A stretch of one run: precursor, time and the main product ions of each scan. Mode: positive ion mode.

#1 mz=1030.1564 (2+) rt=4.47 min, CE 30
peak_mz: [166.1593, 184.1695, 216.1229, 224.5475, 248.4046, 285.1811, 294.6879, 975.5822, 1030.1569]
I: [25, 56, 42, 17, 18, 30, 20, 23, 100]

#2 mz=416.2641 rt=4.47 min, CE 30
peak_mz: [52.3996, 88.1119, 111.7466, 138.0148, 363.1349]
I: [25, 100, 27, 25, 25]

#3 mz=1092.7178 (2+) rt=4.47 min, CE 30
peak_mz: [154.8946, 166.1595, 184.1694, 202.1078, 227.7015, 284.1867, 285.1805, 302.1968, 385.2702, 386.2764, 467.3471, 468.3562, 568.3571, 668.4495, 750.5203, 800.5365, 901.0815, 901.5885, 942.1279, 942.6204, 951.6357, 1033.6798, 1092.7271, 1434.9362, 1718.0934, 1719.0978, 2001.2787, 2002.2382]
I: [7, 15, 23, 18, 7, 10, 8, 9, 36, 7, 13, 6, 7, 15, 14, 11, 14, 12, 14, 21, 7, 7, 100, 11, 14, 14, 13, 14]

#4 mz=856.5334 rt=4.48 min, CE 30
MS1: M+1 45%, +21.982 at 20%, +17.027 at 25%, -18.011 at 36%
peak_mz: [184.0731]
I: [100]

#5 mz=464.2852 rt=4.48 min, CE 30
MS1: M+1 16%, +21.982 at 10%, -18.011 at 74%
peak_mz: [79.0376, 88.1120, 99.0435, 102.1277]
I: [75, 100, 87, 65]

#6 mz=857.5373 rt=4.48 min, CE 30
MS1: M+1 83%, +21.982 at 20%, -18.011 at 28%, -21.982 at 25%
peak_mz: [124.9999, 184.0731, 185.0764]
I: [3, 100, 8]

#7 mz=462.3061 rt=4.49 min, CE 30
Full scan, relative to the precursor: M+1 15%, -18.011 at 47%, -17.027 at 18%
peak_mz: [59.0603, 88.1118, 102.1280, 230.2780, 312.1389, 335.3861]
I: [89, 100, 58, 51, 46, 42]

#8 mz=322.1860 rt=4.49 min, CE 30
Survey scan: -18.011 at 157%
peak_mz: [56.8879, 83.3767, 98.3411, 218.2753, 267.0175, 308.3029]
I: [100, 97, 97, 96, 98, 98]

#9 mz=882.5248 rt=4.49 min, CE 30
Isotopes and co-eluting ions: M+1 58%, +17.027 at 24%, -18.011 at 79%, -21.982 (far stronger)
peak_mz: [131.0358, 146.9821, 184.0730, 185.0773, 229.7449, 290.2463, 364.1337, 595.6632, 611.3644, 653.4163, 681.4528, 699.4558, 777.4128]
I: [5, 20, 100, 6, 5, 5, 5, 6, 5, 24, 12, 36, 9]

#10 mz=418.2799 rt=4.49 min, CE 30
peak_mz: [65.2565, 83.3011, 88.1120, 102.1271, 109.1008, 158.2134, 197.4107, 267.5222]
I: [32, 35, 100, 51, 37, 34, 31, 32]

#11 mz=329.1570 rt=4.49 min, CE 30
peak_mz: [107.8646, 119.9840, 134.0890, 174.0894, 174.9609, 249.9485, 270.2801, 281.0619, 321.6668, 329.1576]
I: [54, 62, 55, 65, 54, 64, 59, 67, 58, 100]

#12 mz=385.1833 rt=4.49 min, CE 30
peak_mz: [88.1117, 97.0643, 109.0649, 123.0417, 218.2159, 255.1204]
I: [59, 100, 73, 93, 65, 84]

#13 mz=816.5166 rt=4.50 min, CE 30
peak_mz: [86.0966, 184.0731]
I: [5, 100]

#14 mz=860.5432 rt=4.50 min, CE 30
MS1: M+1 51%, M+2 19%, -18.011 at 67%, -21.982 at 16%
peak_mz: [184.0733]
I: [100]

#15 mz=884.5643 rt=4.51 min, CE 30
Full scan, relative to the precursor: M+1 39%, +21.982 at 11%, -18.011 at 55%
peak_mz: [119.0855, 184.0732, 838.5220, 884.5587]
I: [5, 100, 10, 3]

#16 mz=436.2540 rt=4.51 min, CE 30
peak_mz: [99.0441, 101.0594, 109.1009, 149.0233, 316.9136]
I: [47, 38, 45, 100, 36]

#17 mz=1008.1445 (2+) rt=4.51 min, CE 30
peak_mz: [166.1591, 202.1073, 216.1227, 284.1849, 285.1817, 298.2016, 367.2590, 385.2696, 467.3499, 485.2845, 499.2999, 567.3648, 617.9061, 658.9453, 674.9158, 759.4925, 768.4653, 800.5324, 857.5540, 901.0934, 901.5849, 1008.1456, 1151.7307, 1548.9165, 1718.0865, 1719.0801, 1832.1130, 1833.1426]
I: [11, 11, 33, 7, 10, 12, 5, 12, 5, 8, 8, 5, 5, 7, 6, 6, 7, 8, 6, 5, 7, 100, 5, 7, 6, 7, 6, 7]

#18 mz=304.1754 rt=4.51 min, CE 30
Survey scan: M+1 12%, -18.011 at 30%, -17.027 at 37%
peak_mz: [64.4462, 199.7592]
I: [94, 100]

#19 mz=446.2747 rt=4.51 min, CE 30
peak_mz: [86.7492, 88.1119, 104.0620, 152.2553, 154.4064, 179.3514]
I: [32, 100, 31, 25, 26, 26]

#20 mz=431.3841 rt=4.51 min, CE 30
peak_mz: [59.0603, 60.9581, 73.9411, 88.1119, 95.0156, 238.7666, 353.2152]
I: [100, 50, 50, 93, 51, 54, 51]

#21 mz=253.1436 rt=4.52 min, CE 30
peak_mz: [51.9802, 75.0907, 123.0802, 131.0816, 147.9145, 241.0427]
I: [96, 92, 97, 100, 94, 98]

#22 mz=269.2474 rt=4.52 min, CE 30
peak_mz: [111.0809, 115.0863, 123.0813]
I: [74, 68, 100]

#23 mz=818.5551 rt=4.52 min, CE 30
peak_mz: [86.0964, 184.0731]
I: [4, 100]

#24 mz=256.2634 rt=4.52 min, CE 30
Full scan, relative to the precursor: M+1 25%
peak_mz: [111.0443, 151.1718, 155.1755, 193.1222, 230.2442, 256.2631]
I: [15, 10, 11, 13, 12, 100]

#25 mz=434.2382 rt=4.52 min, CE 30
peak_mz: [88.1122, 97.0641, 104.9838, 169.0878, 169.9358, 295.9749]
I: [100, 77, 45, 41, 48, 47]

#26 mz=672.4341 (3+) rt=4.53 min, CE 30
peak_mz: [184.0743, 202.1072, 216.1227, 284.1857, 285.1838, 325.7246, 334.7274, 367.2582, 375.7688, 426.2722, 432.7826, 476.3177, 476.8203, 485.2871, 531.4035, 533.3342, 534.3568, 585.3773, 601.3952, 601.7294, 672.4296, 768.4701, 859.5519, 860.0534, 868.5568, 916.5594, 917.0692, 982.5942]
I: [10, 40, 52, 14, 18, 10, 18, 9, 10, 10, 12, 25, 10, 18, 39, 20, 12, 10, 13, 14, 100, 14, 12, 14, 14, 14, 12, 10]

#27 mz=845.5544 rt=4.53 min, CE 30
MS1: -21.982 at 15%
peak_mz: [184.0730, 185.0757, 663.4565]
I: [100, 7, 6]

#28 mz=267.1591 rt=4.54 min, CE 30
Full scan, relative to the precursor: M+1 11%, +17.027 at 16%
peak_mz: [69.3726, 122.0039]
I: [100, 98]

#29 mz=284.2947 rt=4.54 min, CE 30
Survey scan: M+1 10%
peak_mz: [69.6474, 88.5031, 136.6688, 158.9894, 161.5696, 284.2950]
I: [9, 10, 10, 13, 9, 100]

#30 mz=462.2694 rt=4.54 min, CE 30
peak_mz: [53.1544, 57.1329, 66.6302, 88.1119, 97.6141, 99.0436, 163.7340, 194.5157, 267.3795, 281.4465, 288.1200]
I: [39, 41, 42, 100, 49, 88, 48, 43, 40, 39, 45]

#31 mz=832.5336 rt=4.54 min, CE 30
peak_mz: [184.0731, 649.4464]
I: [100, 3]

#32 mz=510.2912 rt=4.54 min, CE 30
peak_mz: [59.0601, 88.1122, 89.0600, 104.1071, 117.9857, 167.9801, 316.2256, 336.1999, 449.2412, 510.2985]
I: [38, 42, 54, 100, 37, 42, 39, 42, 56, 59]

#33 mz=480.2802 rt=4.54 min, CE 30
peak_mz: [88.1118, 97.0651, 118.0259, 135.9592, 171.1915]
I: [88, 100, 65, 82, 91]

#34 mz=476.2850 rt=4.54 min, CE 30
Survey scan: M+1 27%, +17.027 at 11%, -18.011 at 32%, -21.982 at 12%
peak_mz: [58.0621, 59.0604, 74.0965, 88.1121, 271.8180, 353.1236]
I: [67, 89, 90, 100, 83, 70]

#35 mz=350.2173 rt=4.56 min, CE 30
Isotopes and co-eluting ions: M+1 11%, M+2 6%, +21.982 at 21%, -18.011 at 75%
peak_mz: [54.6608, 61.7842, 82.4984, 99.0427, 105.5596, 109.9284, 157.6738]
I: [100, 85, 72, 75, 73, 80, 86]

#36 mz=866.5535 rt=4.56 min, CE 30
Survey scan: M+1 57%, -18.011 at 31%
peak_mz: [184.0731, 683.4667, 807.4695, 866.5606]
I: [100, 12, 4, 4]

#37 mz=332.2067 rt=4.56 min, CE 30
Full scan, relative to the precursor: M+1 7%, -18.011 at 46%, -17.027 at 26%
peak_mz: [51.9163, 61.9503, 110.1289, 114.0410, 169.0854]
I: [60, 70, 60, 71, 100]

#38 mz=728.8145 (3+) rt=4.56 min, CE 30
peak_mz: [166.1588, 184.0731, 184.1694, 202.1064, 284.1861, 285.1835, 334.7267, 375.7682, 385.2699, 476.3174, 476.8168, 485.2841, 517.3547, 567.3625, 585.3758, 617.9027, 618.4131, 628.4190, 628.7536, 728.8134, 768.4671, 850.5447, 868.5544, 1001.1434, 1001.6448, 1002.1429, 1151.7264, 1152.7334]
I: [10, 79, 13, 20, 13, 10, 12, 8, 8, 26, 19, 12, 9, 9, 7, 11, 8, 13, 13, 100, 10, 11, 20, 14, 15, 7, 20, 7]

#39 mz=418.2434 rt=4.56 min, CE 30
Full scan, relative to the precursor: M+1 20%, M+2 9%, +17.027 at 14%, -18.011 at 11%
peak_mz: [59.0603, 88.1121, 98.8938, 121.1015, 174.7975]
I: [87, 100, 41, 43, 42]

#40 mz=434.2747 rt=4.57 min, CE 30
peak_mz: [59.0603, 88.1120, 97.0645, 99.0439, 114.9678, 204.0844]
I: [45, 100, 42, 35, 34, 35]

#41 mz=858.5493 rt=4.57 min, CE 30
peak_mz: [184.0732]
I: [100]

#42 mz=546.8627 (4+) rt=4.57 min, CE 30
peak_mz: [154.2015, 163.5703, 202.1082, 325.7230, 334.7283, 335.2287, 412.2768, 476.3172, 485.2877, 506.6678, 507.0016, 546.8620, 567.3663, 585.3749, 668.0938, 717.9573, 718.4643, 862.7111, 926.4042, 994.0198]
I: [12, 12, 36, 21, 76, 29, 21, 20, 27, 36, 35, 100, 14, 28, 26, 35, 23, 13, 15, 14]

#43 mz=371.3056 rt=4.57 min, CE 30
peak_mz: [56.0496, 57.0697, 201.9924, 371.3067]
I: [23, 20, 22, 100]

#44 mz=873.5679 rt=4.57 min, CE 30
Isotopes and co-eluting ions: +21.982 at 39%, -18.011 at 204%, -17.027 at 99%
peak_mz: [184.0731, 185.0769, 691.4589]
I: [100, 5, 5]

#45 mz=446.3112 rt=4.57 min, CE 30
peak_mz: [58.0644, 65.0097, 88.1122, 154.0232, 212.0951, 315.2463]
I: [34, 30, 100, 29, 29, 30]

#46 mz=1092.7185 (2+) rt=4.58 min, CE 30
peak_mz: [166.1592, 184.1693, 202.1067, 284.1846, 285.1810, 302.1974, 367.2568, 385.2699, 467.3521, 485.2850, 668.4456, 768.4596, 800.5344, 801.0321, 901.0817, 901.5869, 942.1346, 942.6192, 943.1310, 1043.1890, 1092.7297, 1434.9010, 1435.9032, 1718.0931, 1719.0802, 2001.2780, 2002.2855, 2003.2273]
I: [17, 48, 21, 9, 18, 9, 8, 32, 12, 8, 9, 8, 9, 15, 8, 13, 12, 20, 9, 9, 100, 11, 11, 14, 17, 10, 14, 11]

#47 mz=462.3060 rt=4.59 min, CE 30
peak_mz: [59.0604, 88.1122, 92.0726, 99.0435, 102.1279, 284.1766, 351.7227]
I: [74, 100, 51, 48, 57, 41, 42]

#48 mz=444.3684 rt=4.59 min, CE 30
peak_mz: [51.1137, 59.0603, 73.9959, 88.1122]
I: [29, 100, 33, 61]

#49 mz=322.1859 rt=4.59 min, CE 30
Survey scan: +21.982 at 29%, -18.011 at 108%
peak_mz: [56.3049, 110.6774, 174.8240, 209.8156]
I: [85, 98, 98, 100]

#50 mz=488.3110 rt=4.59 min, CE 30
peak_mz: [59.0604, 88.1117, 445.2710, 471.3629]
I: [50, 100, 68, 38]

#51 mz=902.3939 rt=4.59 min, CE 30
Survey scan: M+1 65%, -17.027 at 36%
peak_mz: [102.0913, 119.0858, 123.1176, 184.0731, 620.3940, 689.2438, 767.2897, 807.3202, 885.3631]
I: [3, 9, 3, 100, 5, 4, 7, 8, 13]

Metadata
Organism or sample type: Caenorhabditis elegans
Acquired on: Thermo Orbitrap ID-X Tribrid
Sample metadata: medium: NGM plates with OP50, 51 mM NaCl; genotype: wild type; time: day 1 adult; method: positive mode lipidomics, C18; material: whole worms (day 1 adults); chromatography: Reversed phase; Thermo Accucore Vanquish C18+ UHPLC (100 x 2.1mm, 1.5um)
Data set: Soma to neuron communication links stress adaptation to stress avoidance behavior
